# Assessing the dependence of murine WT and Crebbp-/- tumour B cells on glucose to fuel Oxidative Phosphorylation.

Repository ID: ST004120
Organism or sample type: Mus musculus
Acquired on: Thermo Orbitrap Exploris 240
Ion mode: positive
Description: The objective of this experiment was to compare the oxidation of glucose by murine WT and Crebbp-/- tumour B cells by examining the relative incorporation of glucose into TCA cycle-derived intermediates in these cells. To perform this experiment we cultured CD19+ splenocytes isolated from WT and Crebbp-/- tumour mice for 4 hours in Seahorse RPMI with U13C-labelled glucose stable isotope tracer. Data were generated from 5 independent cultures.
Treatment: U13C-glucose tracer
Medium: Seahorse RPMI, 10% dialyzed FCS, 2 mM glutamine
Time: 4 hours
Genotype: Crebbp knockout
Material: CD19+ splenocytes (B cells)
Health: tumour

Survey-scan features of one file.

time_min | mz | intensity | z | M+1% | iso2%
0.05 | 85.076 | 9.2e5 | - | - | -
0.05 | 103.087 | 5.6e5 | - | - | -
0.05 | 98.071 | 5.3e5 | - | - | -
0.05 | 124.087 | 1.4e5 | - | - | -
0.11 | 85.076 | 8.6e5 | - | - | -
0.11 | 103.087 | 5.9e5 | - | - | -
0.11 | 98.071 | 3.1e5 | - | - | -
0.18 | 194.118 | 4.7e5 | - | - | -
0.27 | 147.092 | 8.7e5 | - | - | -
0.27 | 103.087 | 8.1e5 | - | - | -
0.27 | 164.143 | 6.2e5 | - | - | -
0.27 | 98.071 | 3.6e5 | - | - | -
0.27 | 101.071 | 1.9e5 | - | - | -
0.27 | 97.076 | 6.6e4 | - | - | -
0.32 | 212.088 | 2.4e5 | - | - | -
0.38 | 103.087 | 6.0e5 | - | - | -
0.41 | 147.092 | 8.7e5 | - | - | -
0.41 | 100.077 | 1.4e5 | - | - | -
0.41 | 215.094 | 1.1e5 | - | - | -
0.43 | 85.076 | 8.4e5 | - | - | -
0.43 | 98.071 | 8.3e5 | - | - | -
0.43 | 124.087 | 1.9e5 | - | - | -
0.51 | 85.076 | 8.7e5 | - | - | -
0.51 | 98.071 | 5.5e5 | - | - | -
0.51 | 103.087 | 4.7e5 | - | - | -
0.51 | 150.128 | 4.6e5 | - | - | -
0.51 | 124.087 | 1.6e5 | - | - | -
0.51 | 215.094 | 1.1e5 | - | - | -
0.51 | 122.071 | 7.2e4 | - | - | -
0.52 | 110.071 | 5.9e4 | - | - | -
0.55 | 194.085 | 9.4e5 | - | - | -
0.57 | 194.118 | 6.5e5 | - | - | -
0.57 | 164.143 | 6.1e5 | - | - | -
0.63 | 122.097 | 6.1e5 | - | - | -
0.65 | 85.076 | 6.0e5 | - | - | -
0.65 | 103.087 | 4.1e5 | - | - | -
0.66 | 194.118 | 6.7e5 | - | - | -
0.66 | 212.088 | 2.7e5 | - | - | -
0.70 | 122.097 | 5.8e5 | - | - | -
0.70 | 164.143 | 5.8e5 | - | - | -
0.74 | 194.085 | 8.8e5 | - | - | -
0.74 | 100.077 | 9.4e4 | - | - | -
0.74 | 456.156 | 6.3e4 | - | - | -
0.76 | 103.087 | 2.9e5 | - | - | -
0.77 | 195.123 | 8.1e4 | - | - | -
0.80 | 98.071 | 3.1e5 | - | - | -
0.80 | 340.619 | 5.8e4 | - | - | -
0.84 | 85.076 | 8.1e5 | - | - | -
0.84 | 110.071 | 6.0e4 | - | - | -
0.87 | 150.128 | 4.2e5 | - | - | -
0.89 | 182.190 | 7.5e5 | - | - | -
0.89 | 164.143 | 6.3e5 | - | - | -
0.89 | 122.097 | 5.7e5 | - | - | -
0.93 | 339.170 | 1.0e5 | - | - | -
0.95 | 122.097 | 6.0e5 | - | - | -
0.95 | 212.103 | 2.5e5 | - | - | -
0.96 | 416.028 | 6.0e4 | - | - | -
0.98 | 194.085 | 9.0e5 | - | - | -
0.98 | 147.092 | 8.7e5 | - | - | -
0.98 | 164.143 | 6.0e5 | - | - | -
1.00 | 215.094 | 1.3e5 | - | - | -
1.03 | 194.085 | 9.2e5 | - | - | -
1.03 | 551.211 | 7.7e4 | - | - | -
1.03 | 547.132 | 5.6e4 | - | - | -
1.06 | 212.088 | 2.7e5 | - | - | -
1.09 | 103.087 | 9.7e5 | - | - | -
1.09 | 101.071 | 2.0e5 | - | - | -
1.09 | 87.055 | 8.2e4 | - | - | -
1.09 | 140.082 | 7.1e4 | - | - | -
1.12 | 147.092 | 9.0e5 | - | - | -
1.15 | 422.185 | 1.9e5 | - | - | -
1.15 | 380.174 | 1.6e5 | - | - | -
1.15 | 771.516 | 1.1e5 | - | - | -
1.15 | 262.144 | 1.0e5 | - | - | -
1.15 | 318.170 | 7.1e4 | - | - | -
1.17 | 769.571 | 5.7e5 | - | - | -
1.17 | 862.560 | 2.1e5 | - | - | -
1.17 | 795.594 | 2.1e5 | - | - | -
1.17 | 505.222 | 2.1e5 | - | - | -
1.17 | 215.094 | 1.9e5 | - | - | -
1.17 | 506.206 | 1.7e5 | - | - | -
1.17 | 421.201 | 1.4e5 | - | - | -
1.17 | 396.169 | 1.2e5 | - | - | -
1.17 | 336.148 | 1.2e5 | - | - | -
1.18 | 577.519 | 6.5e5 | 1 | 52 | -
1.18 | 834.529 | 6.2e5 | 1 | 74 | -
1.18 | 887.565 | 6.1e5 | 1 | 58 | -
1.18 | 280.121 | 3.5e5 | - | - | -
1.18 | 339.289 | 2.8e5 | - | - | -
1.18 | 785.516 | 2.2e5 | - | - | -
1.18 | 93.061 | 2.2e5 | - | - | -
1.18 | 860.543 | 2.1e5 | 1 | 71 | -
1.18 | 580.530 | 2.1e5 | - | - | -
1.18 | 890.575 | 2.0e5 | - | - | -
1.18 | 864.575 | 1.7e5 | - | - | -
1.18 | 774.584 | 1.2e5 | - | - | -
1.18 | 605.551 | 1.0e5 | - | - | -
1.18 | 410.185 | 8.5e4 | - | - | -
1.20 | 814.560 | 1.1e6 | 1 | 52 | -
1.20 | 627.535 | 9.6e5 | 1 | 43 | -
1.20 | 760.514 | 6.9e5 | 1 | 44 | -
1.20 | 786.530 | 5.8e5 | 1 | 45 | -
1.20 | 84.286 | 5.3e5 | - | - | -
1.20 | 92.950 | 4.2e5 | - | - | -
1.20 | 384.221 | 3.2e5 | - | - | -
1.20 | 599.504 | 2.6e5 | - | - | -
1.20 | 822.529 | 1.9e5 | - | - | -
1.20 | 885.549 | 1.7e5 | - | - | -
1.20 | 87.616 | 1.6e5 | - | - | -
1.20 | 603.535 | 1.5e5 | - | - | -
1.20 | 90.283 | 1.2e5 | - | - | -
1.20 | 394.190 | 1.0e5 | - | - | -
1.21 | 87.400 | 6.0e5 | - | - | -
1.21 | 83.170 | 4.1e5 | - | - | -
1.21 | 818.570 | 2.7e5 | - | - | -
1.21 | 852.560 | 2.0e5 | - | - | -
1.23 | 81.395 | 1.0e6 | - | - | -
1.23 | 684.203 | 7.3e5 | - | - | -
1.23 | 574.431 | 6.0e5 | 1 | 31 | -
1.23 | 70.926 | 5.9e5 | - | - | -
1.23 | 698.499 | 5.3e5 | - | - | -
1.23 | 685.204 | 5.3e5 | - | - | -
1.23 | 880.593 | 5.2e5 | 1 | 48 | -
1.23 | 879.572 | 5.1e5 | - | - | -
1.23 | 784.513 | 4.9e5 | - | - | -
1.23 | 351.243 | 4.7e5 | - | - | -
1.23 | 646.614 | 3.5e5 | - | - | -
1.23 | 772.528 | 3.3e5 | 1 | 61 | -
1.23 | 662.573 | 3.1e5 | - | - | -
1.23 | 625.519 | 3.1e5 | - | - | -
1.23 | 859.533 | 2.4e5 | - | - | -
1.23 | 83.394 | 2.4e5 | - | - | -
1.23 | 71.038 | 2.0e5 | - | - | -
1.23 | 85.059 | 1.4e5 | - | - | -
1.23 | 195.643 | 1.4e5 | - | - | -
1.23 | 86.285 | 1.4e5 | - | - | -
1.24 | 87.064 | 1.1e6 | - | - | -
1.24 | 536.166 | 1.1e6 | 1 | 48 | 31
1.24 | 72.704 | 1.0e6 | - | - | -
1.24 | 670.468 | 9.5e5 | 1 | 40 | -
1.24 | 771.564 | 9.3e5 | - | - | -
1.24 | 425.775 | 6.4e5 | 2 | 55 | -
1.24 | 560.380 | 3.4e5 | - | - | -
1.24 | 84.947 | 3.2e5 | - | - | -
1.24 | 532.350 | 2.3e5 | - | - | -
1.24 | 812.655 | 2.2e5 | - | - | -
1.24 | 519.372 | 1.7e5 | - | - | -
1.24 | 648.630 | 1.6e5 | - | - | -
1.24 | 87.838 | 1.6e5 | - | - | -
1.26 | 743.542 | 8.6e5 | - | - | -
1.26 | 858.602 | 8.4e5 | 1 | 51 | -
1.26 | 854.570 | 7.4e5 | 1 | 64 | -
1.26 | 81.506 | 5.3e5 | - | - | -
1.26 | 690.507 | 4.7e5 | - | - | -
1.26 | 84.732 | 2.9e5 | - | - | -
1.26 | 554.176 | 2.4e5 | - | - | -
1.26 | 189.642 | 2.1e5 | - | - | -
1.26 | 734.498 | 2.0e5 | - | - | -
1.27 | 638.310 | 9.7e5 | 1 | 27 | -
1.27 | 82.956 | 9.6e5 | - | - | -
1.27 | 704.559 | 9.0e5 | - | - | -
1.27 | 89.955 | 9.0e5 | - | - | -
1.27 | 755.542 | 6.8e5 | - | - | -
1.27 | 84.509 | 6.6e5 | - | - | -
1.27 | 856.586 | 6.5e5 | - | - | -
1.27 | 788.523 | 6.2e5 | 1 | 70 | -
1.27 | 822.602 | 5.6e5 | 1 | 61 | -
1.27 | 782.523 | 5.0e5 | - | - | -
1.27 | 731.578 | 4.5e5 | - | - | -
1.27 | 861.620 | 4.1e5 | - | - | -
1.27 | 92.734 | 3.9e5 | - | - | -
1.27 | 482.405 | 3.6e5 | - | - | -
1.27 | 90.066 | 3.5e5 | - | - | -
1.27 | 85.395 | 3.4e5 | - | - | -
1.27 | 89.842 | 3.4e5 | - | - | -
1.27 | 88.066 | 3.2e5 | - | - | -
1.27 | 703.546 | 3.1e5 | - | - | -
1.27 | 850.669 | 2.9e5 | - | - | -
1.27 | 699.503 | 2.6e5 | - | - | -
1.27 | 647.618 | 2.5e5 | - | - | -
1.27 | 810.681 | 2.4e5 | - | - | -
1.27 | 88.062 | 2.4e5 | - | - | -
1.27 | 740.369 | 1.9e5 | - | - | -
1.27 | 83.618 | 1.9e5 | - | - | -
1.27 | 83.281 | 1.7e5 | - | - | -
1.29 | 518.369 | 7.8e5 | - | - | -
1.29 | 87.287 | 7.0e5 | - | - | -
1.29 | 90.179 | 6.9e5 | - | - | -
1.29 | 757.585 | 6.8e5 | - | - | -
1.29 | 88.290 | 6.6e5 | - | - | -
1.29 | 728.560 | 5.6e5 | 1 | 55 | -
1.29 | 790.576 | 5.2e5 | 1 | 56 | -
1.29 | 89.731 | 4.9e5 | - | - | -
1.29 | 184.073 | 4.7e5 | - | - | -
1.29 | 351.578 | 4.6e5 | - | - | -
1.29 | 85.399 | 4.5e5 | - | - | -
1.29 | 190.147 | 4.2e5 | - | - | -
1.29 | 772.567 | 3.5e5 | - | - | -
1.29 | 526.362 | 3.5e5 | - | - | -
1.29 | 90.956 | 3.4e5 | - | - | -
1.29 | 90.178 | 3.3e5 | - | - | -
1.29 | 263.684 | 3.0e5 | - | - | -
1.29 | 700.528 | 2.8e5 | - | - | -
1.29 | 195.643 | 2.5e5 | - | - | -
1.29 | 865.651 | 2.3e5 | - | - | -
1.29 | 87.511 | 2.2e5 | - | - | -
1.29 | 90.290 | 2.0e5 | - | - | -
1.29 | 82.280 | 1.9e5 | - | - | -
1.29 | 762.508 | 1.8e5 | - | - | -
1.30 | 766.576 | 1.0e6 | 1 | 60 | -
1.30 | 538.520 | 8.7e5 | 1 | 25 | -
1.30 | 862.633 | 5.9e5 | 1 | 59 | -
1.30 | 744.643 | 5.5e5 | - | - | -
1.30 | 700.573 | 3.8e5 | - | - | -
1.30 | 88.401 | 3.6e5 | - | - | -
1.30 | 779.543 | 3.5e5 | - | - | -
1.30 | 526.432 | 3.3e5 | - | - | -
1.30 | 189.644 | 3.3e5 | - | - | -
1.30 | 438.379 | 3.2e5 | - | - | -
1.30 | 714.507 | 3.2e5 | - | - | -
1.30 | 821.589 | 3.0e5 | - | - | -
1.30 | 654.316 | 2.7e5 | - | - | -
1.30 | 804.591 | 2.6e5 | - | - | -
1.30 | 394.353 | 2.5e5 | - | - | -
1.30 | 87.623 | 2.5e5 | - | - | -
1.30 | 848.653 | 2.3e5 | - | - | -
1.30 | 538.145 | 2.0e5 | - | - | -
1.30 | 92.621 | 1.7e5 | - | - | -
1.32 | 87.288 | 1.1e6 | - | - | -
1.32 | 87.512 | 9.6e5 | - | - | -
1.32 | 81.507 | 9.1e5 | - | - | -
1.32 | 730.573 | 8.1e5 | - | - | -
1.32 | 742.575 | 7.6e5 | 1 | 44 | -
1.32 | 702.544 | 6.7e5 | - | - | -
1.32 | 816.591 | 5.7e5 | 1 | 68 | -
1.32 | 628.184 | 5.6e5 | - | - | -
1.32 | 87.175 | 5.5e5 | - | - | -
1.32 | 81.953 | 4.8e5 | - | - | -
1.32 | 857.588 | 4.4e5 | - | - | -
1.32 | 226.993 | 4.2e5 | - | - | -
1.32 | 82.732 | 3.6e5 | - | - | -
1.32 | 78.504 | 3.6e5 | - | - | -
1.32 | 806.551 | 3.6e5 | - | - | -
1.32 | 716.559 | 3.6e5 | - | - | -
1.32 | 842.646 | 3.3e5 | - | - | -
1.32 | 799.604 | 3.2e5 | - | - | -
1.32 | 628.552 | 2.9e5 | - | - | -
1.32 | 389.112 | 2.9e5 | - | - | -
1.32 | 89.954 | 2.9e5 | - | - | -
1.32 | 740.558 | 2.7e5 | - | - | -
1.32 | 84.956 | 2.5e5 | - | - | -
1.32 | 90.291 | 2.3e5 | - | - | -
1.32 | 81.171 | 2.3e5 | - | - | -
1.32 | 452.395 | 2.2e5 | - | - | -
1.32 | 92.958 | 2.1e5 | - | - | -
1.32 | 92.845 | 1.9e5 | - | - | -
1.34 | 373.295 | 1.1e6 | - | - | -
1.34 | 754.540 | 9.6e5 | - | - | -
1.34 | 770.568 | 9.0e5 | - | - | -
1.34 | 799.634 | 6.6e5 | 1 | 38 | -
1.34 | 84.844 | 6.2e5 | - | - | -
1.34 | 81.731 | 5.0e5 | - | - | -
1.34 | 816.554 | 4.0e5 | - | - | -
1.34 | 84.062 | 3.9e5 | - | - | -
1.34 | 816.642 | 3.4e5 | - | - | -
1.34 | 92.510 | 3.4e5 | - | - | -
1.34 | 809.654 | 3.2e5 | - | - | -
1.34 | 415.342 | 3.0e5 | - | - | -
1.34 | 468.390 | 2.9e5 | - | - | -
1.34 | 81.618 | 2.9e5 | - | - | -
1.34 | 824.617 | 2.8e5 | - | - | -
1.34 | 190.398 | 2.3e5 | - | - | -
1.34 | 79.842 | 2.2e5 | - | - | -
1.34 | 86.728 | 2.0e5 | - | - | -
1.34 | 91.068 | 1.9e5 | - | - | -
1.34 | 82.065 | 1.8e5 | - | - | -
1.35 | 741.640 | 1.1e6 | - | - | -
1.35 | 860.617 | 8.8e5 | - | - | -
1.35 | 387.311 | 8.4e5 | - | - | -
1.35 | 785.652 | 6.2e5 | 1 | 62 | -
1.35 | 83.068 | 5.8e5 | - | - | -
1.35 | 84.733 | 5.7e5 | - | - | -
1.35 | 702.563 | 4.9e5 | - | - | -
1.35 | 190.147 | 4.4e5 | - | - | -
1.35 | 678.508 | 4.2e5 | - | - | -
1.35 | 820.585 | 3.7e5 | - | - | -
1.35 | 451.382 | 3.1e5 | - | - | -
1.35 | 801.620 | 2.9e5 | - | - | -
1.35 | 570.458 | 2.7e5 | - | - | -
1.35 | 800.617 | 2.7e5 | - | - | -
1.35 | 413.307 | 2.0e5 | - | - | -
1.37 | 795.574 | 8.7e5 | - | - | -
1.37 | 532.278 | 6.7e5 | - | - | -
1.37 | 783.636 | 5.5e5 | - | - | -
1.37 | 800.654 | 4.7e5 | - | - | -
1.37 | 719.561 | 4.6e5 | - | - | -
1.37 | 327.008 | 4.3e5 | - | - | -
1.37 | 385.775 | 4.1e5 | - | - | -
1.37 | 731.606 | 3.5e5 | - | - | -
1.37 | 424.364 | 3.3e5 | - | - | -
1.37 | 81.730 | 3.2e5 | - | - | -
1.37 | 78.287 | 3.2e5 | - | - | -
1.37 | 749.581 | 2.9e5 | - | - | -
1.37 | 356.288 | 2.8e5 | - | - | -
1.37 | 90.401 | 2.5e5 | - | - | -
1.37 | 108.060 | 2.5e5 | - | - | -
1.37 | 87.399 | 2.3e5 | - | - | -
1.38 | 739.587 | 9.9e5 | - | - | -
1.38 | 732.589 | 7.0e5 | - | - | -
1.38 | 727.548 | 6.8e5 | - | - | -
1.38 | 815.692 | 5.7e5 | - | - | -
1.38 | 775.605 | 5.3e5 | - | - | -
1.38 | 825.657 | 5.1e5 | - | - | -
1.38 | 81.954 | 4.7e5 | - | - | -
1.38 | 405.321 | 4.5e5 | - | - | -
1.38 | 458.235 | 4.2e5 | - | - | -
1.38 | 705.562 | 3.9e5 | - | - | -
1.38 | 357.300 | 3.7e5 | - | - | -
1.38 | 149.023 | 3.4e5 | - | - | -
1.38 | 675.544 | 3.2e5 | 1 | 68 | -
1.38 | 693.563 | 2.7e5 | - | - | -
1.38 | 810.653 | 2.5e5 | - | - | -
1.38 | 87.624 | 2.5e5 | - | - | -
1.38 | 733.618 | 2.3e5 | - | - | -
1.38 | 402.339 | 2.3e5 | - | - | -
1.38 | 427.303 | 2.0e5 | - | - | -
1.38 | 196.147 | 1.9e5 | - | - | -
1.40 | 119.085 | 1.1e6 | - | - | -
1.40 | 450.379 | 1.0e6 | - | - | -
1.40 | 387.193 | 9.5e5 | - | - | -
1.40 | 701.560 | 9.4e5 | - | - | -
1.40 | 279.159 | 8.0e5 | - | - | -
1.40 | 397.201 | 7.1e5 | - | - | -
1.40 | 79.401 | 7.0e5 | - | - | -
1.40 | 778.539 | 6.4e5 | - | - | -
1.40 | 78.175 | 6.0e5 | - | - | -
1.40 | 791.627 | 4.8e5 | - | - | -
1.40 | 864.648 | 4.7e5 | - | - | -
1.40 | 846.443 | 4.2e5 | - | - | -
1.40 | 651.538 | 3.9e5 | - | - | -
1.40 | 760.528 | 3.8e5 | - | - | -
1.40 | 729.591 | 3.2e5 | - | - | -
1.40 | 711.555 | 2.9e5 | - | - | -
1.40 | 518.275 | 2.9e5 | - | - | -
1.40 | 485.359 | 2.9e5 | - | - | -
1.40 | 375.311 | 2.8e5 | - | - | -
1.40 | 689.560 | 2.7e5 | - | - | -
1.40 | 103.803 | 2.5e5 | - | - | -
1.40 | 79.290 | 1.7e5 | - | - | -
1.41 | 355.285 | 1.1e6 | - | - | -
1.41 | 770.501 | 9.7e5 | 1 | 48 | -
1.41 | 76.286 | 8.0e5 | - | - | -
1.41 | 841.644 | 6.8e5 | - | - | -
1.41 | 798.637 | 5.8e5 | - | - | -
1.41 | 798.600 | 5.5e5 | - | - | -
1.41 | 691.530 | 5.5e5 | - | - | -
1.41 | 658.543 | 5.1e5 | - | - | -
1.41 | 679.571 | 4.2e5 | 1 | 52 | -
1.41 | 437.194 | 4.2e5 | - | - | -
1.41 | 374.307 | 4.0e5 | - | - | -
1.41 | 518.369 | 3.6e5 | - | - | -
1.41 | 79.512 | 3.3e5 | - | - | -
1.41 | 119.087 | 2.9e5 | - | - | -
1.41 | 82.515 | 2.1e5 | - | - | -
1.41 | 691.511 | 2.1e5 | - | - | -
1.41 | 85.847 | 1.7e5 | - | - | -
1.43 | 460.270 | 9.6e5 | 1 | 35 | -
1.43 | 331.284 | 8.9e5 | - | - | -
1.43 | 798.533 | 6.1e5 | - | - | -
1.43 | 732.615 | 5.5e5 | - | - | -
1.43 | 404.220 | 4.2e5 | - | - | -
1.43 | 769.506 | 3.4e5 | - | - | -
1.43 | 748.585 | 3.3e5 | - | - | -
1.43 | 76.398 | 3.1e5 | - | - | -
1.43 | 209.154 | 2.9e5 | - | - | -
1.43 | 108.060 | 2.1e5 | - | - | -
1.43 | 414.228 | 2.0e5 | - | - | -
1.43 | 76.175 | 1.8e5 | - | - | -
1.43 | 262.144 | 1.8e5 | - | - | -
1.44 | 295.118 | 7.4e5 | - | - | -
1.44 | 692.559 | 5.8e5 | - | - | -
1.44 | 329.005 | 4.2e5 | - | - | -
1.44 | 689.583 | 4.0e5 | - | - | -
1.44 | 313.274 | 3.8e5 | - | - | -
1.44 | 608.386 | 3.7e5 | - | - | -
1.44 | 362.759 | 3.1e5 | - | - | -
1.44 | 801.655 | 2.5e5 | - | - | -
1.44 | 585.317 | 2.4e5 | - | - | -
1.44 | 227.164 | 2.4e5 | - | - | -
1.44 | 388.314 | 2.3e5 | - | - | -
1.44 | 775.641 | 2.3e5 | - | - | -
1.44 | 652.412 | 1.9e5 | - | - | -
1.46 | 207.159 | 6.5e5 | - | - | -
1.46 | 348.311 | 6.1e5 | - | - | -
1.46 | 158.154 | 5.1e5 | - | - | -
1.46 | 717.615 | 4.1e5 | - | - | -
1.46 | 243.685 | 4.1e5 | - | - | -
1.46 | 466.330 | 3.5e5 | - | - | -
1.46 | 131.093 | 1.9e5 | - | - | -
1.47 | 122.097 | 6.9e5 | - | - | -
